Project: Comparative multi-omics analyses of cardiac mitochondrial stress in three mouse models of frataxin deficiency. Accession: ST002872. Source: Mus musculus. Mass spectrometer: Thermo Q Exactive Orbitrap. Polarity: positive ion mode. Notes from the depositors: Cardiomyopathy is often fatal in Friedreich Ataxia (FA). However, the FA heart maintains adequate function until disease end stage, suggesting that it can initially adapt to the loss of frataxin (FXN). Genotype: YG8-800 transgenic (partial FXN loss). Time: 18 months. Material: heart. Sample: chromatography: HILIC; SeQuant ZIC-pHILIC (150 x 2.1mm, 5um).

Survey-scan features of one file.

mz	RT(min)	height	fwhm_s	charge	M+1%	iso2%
185.165	10.31	9.1e4	20	-	-	-
392.287	10.31	8.8e4	5	-	-	-
249.110	10.31	8.5e4	8	-	-	-
813.601	10.31	6.0e4	8	-	-	-
126.060	10.33	4.3e5	9	-	-	-
235.041	10.33	2.5e5	11	-	-	-
689.587	10.33	1.2e5	8	-	-	-
830.628	10.33	1.0e5	9	1	66	-
95.060	10.35	4.3e5	54	-	-	-
398.032	10.35	4.1e5	23	-	-	-
394.077	10.35	1.6e5	8	-	-	-
948.129	10.35	1.1e5	6	-	-	-
697.101	10.37	3.6e5	9	1	54	-
149.038	10.37	2.8e5	13	-	-	-
168.048	10.37	2.4e5	9	-	-	-
189.030	10.37	2.1e5	11	-	-	-
706.611	10.37	1.4e5	5	-	-	-
759.608	10.37	6.3e4	6	-	-	-
505.056	10.39	2.8e5	6	-	-	-
395.073	10.39	2.5e5	6	-	-	-
128.012	10.39	1.9e5	9	-	-	-
645.102	10.39	1.8e5	7	-	-	-
255.028	10.39	1.7e5	5	-	-	-
769.619	10.39	7.7e4	11	-	-	-
74.096	10.41	2.6e5	122	-	-	-
130.022	10.41	2.2e5	12	-	-	-
144.045	10.41	2.0e5	14	-	-	-
397.123	10.41	2.0e5	18	-	-	-
131.162	10.41	1.9e5	12	-	-	-
110.007	10.41	8.7e4	6	-	-	-
219.097	10.41	7.5e4	8	-	-	-
130.043	10.42	4.2e5	14	-	-	-
147.029	10.42	2.7e5	12	-	-	-
447.346	10.42	1.9e5	11	-	-	-
834.656	10.42	8.1e4	7	-	-	-
225.123	10.42	8.0e4	9	-	-	-
228.232	10.44	6.4e4	24	-	-	-
129.065	10.46	3.4e5	15	-	-	-
82.052	10.46	2.5e5	96	-	-	-
202.122	10.46	2.3e5	16	-	-	-
